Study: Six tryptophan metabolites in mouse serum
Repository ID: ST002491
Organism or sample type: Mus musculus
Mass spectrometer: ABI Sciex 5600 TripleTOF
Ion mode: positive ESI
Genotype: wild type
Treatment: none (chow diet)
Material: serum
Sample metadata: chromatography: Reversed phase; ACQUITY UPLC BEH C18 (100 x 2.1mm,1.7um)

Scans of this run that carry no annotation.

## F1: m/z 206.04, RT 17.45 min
<pre>
120.9694[100],
57.9374[69]
</pre>

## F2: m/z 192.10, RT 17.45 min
<pre>
132.8999[100]
</pre>

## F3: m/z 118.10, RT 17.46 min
<pre>
58.0647[100],
59.0729[24],
76.9327[21],
59.9298[18],
61.9284[14],
72.9368[13],
58.8884[8],
87.9396[7],
71.9316[6],
98.9615[5],
55.9351[4]
</pre>

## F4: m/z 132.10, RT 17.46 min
<pre>
62.9291[100],
90.9031[85],
103.9577[39],
61.9266[12],
72.9342[9],
55.9357[8],
90.9453[7],
102.9530[4]
</pre>

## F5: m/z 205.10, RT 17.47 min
<pre>
105.0667[100],
149.0225[85],
123.0820[45],
107.0882[25],
93.0720[24],
171.9545[11],
147.0907[10],
121.1037[9],
117.9601[9],
79.0584[7]
</pre>

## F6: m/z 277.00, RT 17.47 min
<pre>
91.0564[100],
135.9249[61],
119.0850[57],
57.0672[53],
217.8649[52],
107.0809[18]
</pre>

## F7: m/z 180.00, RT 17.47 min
<pre>
108.0780[100],
96.8966[63]
</pre>

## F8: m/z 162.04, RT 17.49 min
<pre>
73.0283[100],
116.0690[53],
146.1001[16],
57.9344[11],
98.9598[11],
70.0686[11],
88.0733[11],
115.9595[8],
99.9680[7],
72.0473[7],
134.0687[6],
88.0801[3]
</pre>

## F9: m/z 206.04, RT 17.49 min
<pre>
73.0269[100],
146.8980[47]
</pre>

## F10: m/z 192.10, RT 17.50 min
<pre>
105.0745[100],
119.0487[71]
</pre>

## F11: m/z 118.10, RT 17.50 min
<pre>
58.0650[100],
59.0727[28],
76.9323[21],
59.9295[21],
72.9368[16],
61.9274[11],
55.9331[7],
57.9331[4],
99.9471[3],
89.9029[3]
</pre>

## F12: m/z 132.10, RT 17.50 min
<pre>
62.9278[100],
90.9032[53],
103.9545[38],
72.9379[9],
73.9338[4],
61.9279[4],
102.9569[4]
</pre>

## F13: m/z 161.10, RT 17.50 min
<pre>
133.0632[100],
161.1038[86],
91.0529[84],
119.0826[49],
133.1031[45],
115.0644[45],
73.9301[43],
81.0697[35],
105.0705[34],
79.0522[30],
146.0784[27],
77.0394[20],
103.0548[20],
57.9395[17],
145.0770[17],
51.0208[8],
74.9401[7],
93.0688[5]
</pre>

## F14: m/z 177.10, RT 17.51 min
<pre>
135.9249[100],
94.8995[91],
149.0221[66],
57.9341[23],
77.0396[20],
177.0982[16],
100.9548[15],
59.9280[14],
115.0508[11],
65.0405[8],
95.0838[7],
67.0508[6],
131.0867[6],
121.1012[5],
121.0267[5],
90.9694[5],
81.0684[4],
59.9352[4],
91.0538[4]
</pre>

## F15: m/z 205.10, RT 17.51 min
<pre>
123.0822[100],
105.0680[87],
149.0265[62],
117.9639[49],
65.0388[27],
146.0643[27]
</pre>

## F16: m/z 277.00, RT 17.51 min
<pre>
217.8615[100],
91.0509[65],
172.8588[30],
121.0989[25]
</pre>

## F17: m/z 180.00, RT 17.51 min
<pre>
73.0299[100]
</pre>

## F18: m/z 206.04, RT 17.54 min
<pre>
91.0537[100],
121.1004[58]
</pre>

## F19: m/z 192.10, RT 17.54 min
<pre>
192.1031[100],
132.8973[28]
</pre>

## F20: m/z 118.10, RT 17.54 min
<pre>
58.0649[100],
59.0725[30],
76.9335[23],
59.9300[17],
72.9369[12],
71.9286[12],
89.9344[6],
61.9274[5],
57.9336[5]
</pre>

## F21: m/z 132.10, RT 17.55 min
<pre>
62.9288[100],
90.9035[75],
103.9536[39],
61.9265[7],
55.9333[5]
</pre>

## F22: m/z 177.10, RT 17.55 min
<pre>
94.9011[100],
149.0246[68],
135.9251[50],
121.0251[32],
91.0540[29],
118.0873[28],
67.0557[21],
59.9288[20],
100.9539[20],
98.9587[19],
65.0405[18],
158.9575[16],
77.0376[14],
149.0325[10],
57.9322[9],
56.9451[7],
55.0555[7],
121.0997[7]
</pre>

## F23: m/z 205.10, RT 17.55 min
<pre>
77.0432[100],
123.0770[84],
115.0583[81],
121.0989[63],
79.0546[51],
149.0227[23],
135.1163[22]
</pre>

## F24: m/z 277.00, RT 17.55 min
<pre>
185.0122[100],
183.0246[99],
235.8668[56],
135.9280[21],
71.0834[15],
57.0698[14]
</pre>

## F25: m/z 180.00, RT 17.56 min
<pre>
108.0792[100],
73.0299[55],
77.0407[28],
53.9488[24]
</pre>

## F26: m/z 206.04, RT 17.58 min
<pre>
146.8917[100],
73.0269[40],
91.0554[39],
88.0745[10]
</pre>

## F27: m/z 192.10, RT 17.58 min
<pre>
121.0909[100]
</pre>

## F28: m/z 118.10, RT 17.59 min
<pre>
58.0645[100],
59.0736[42],
76.9322[30],
61.9281[17],
59.9293[10],
72.9349[8],
71.9270[7],
56.0499[5],
69.9359[4]
</pre>

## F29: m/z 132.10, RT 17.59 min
<pre>
62.9286[100],
90.9033[65],
103.9545[28],
92.0571[8],
90.9369[7],
86.0940[6]
</pre>

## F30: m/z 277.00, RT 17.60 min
<pre>
235.8676[100],
69.0687[54],
259.1270[52],
135.9301[38],
107.0863[34],
145.0983[26],
135.9203[25],
183.0291[15]
</pre>

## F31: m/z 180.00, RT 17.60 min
<pre>
108.0780[100],
73.0278[99],
91.0540[73],
162.1336[49]
</pre>

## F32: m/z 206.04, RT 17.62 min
<pre>
91.0530[100],
73.0294[60],
93.0676[34],
146.8929[28]
</pre>

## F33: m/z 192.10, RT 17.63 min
<pre>
150.9373[100],
128.9068[46]
</pre>

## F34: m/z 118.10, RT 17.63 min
<pre>
58.0644[100],
76.9350[25],
59.0733[21],
59.9301[12],
61.9285[10],
72.9369[6],
116.0599[5],
89.9077[5],
57.9375[4]
</pre>

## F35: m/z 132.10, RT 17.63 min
<pre>
62.9287[100],
90.9037[56],
103.9565[32],
102.9513[14],
55.9334[13],
92.0615[8],
72.9384[6],
71.9269[6]
</pre>

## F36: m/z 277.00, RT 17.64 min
<pre>
217.8625[100],
217.1526[100],
204.0966[97],
145.0604[61],
119.0546[55],
235.8494[52],
57.0705[51],
84.0459[47],
69.0690[42],
235.1790[26],
152.0692[21],
121.1052[19]
</pre>

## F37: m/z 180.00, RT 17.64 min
<pre>
108.0771[100],
103.0537[78],
57.9354[73]
</pre>

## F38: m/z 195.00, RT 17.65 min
<pre>
167.0693[100],
95.0484[78],
121.0291[49],
77.0393[44],
149.0582[41],
163.0761[19],
177.1254[16],
135.0827[14],
51.0220[11],
65.0397[10],
93.0338[9],
93.0724[6],
69.0707[6],
121.0990[5],
55.0551[5],
139.0355[4],
135.1155[4],
121.0644[4],
123.0790[4]
</pre>

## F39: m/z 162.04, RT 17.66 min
<pre>
73.0274[100],
116.0698[65],
146.0928[17],
70.0671[17],
98.9556[12],
120.0846[10],
147.1010[9],
91.0511[7],
92.0571[6],
82.0732[4],
72.0491[4],
57.9322[4]
</pre>

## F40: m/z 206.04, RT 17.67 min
<pre>
146.8931[100]
</pre>
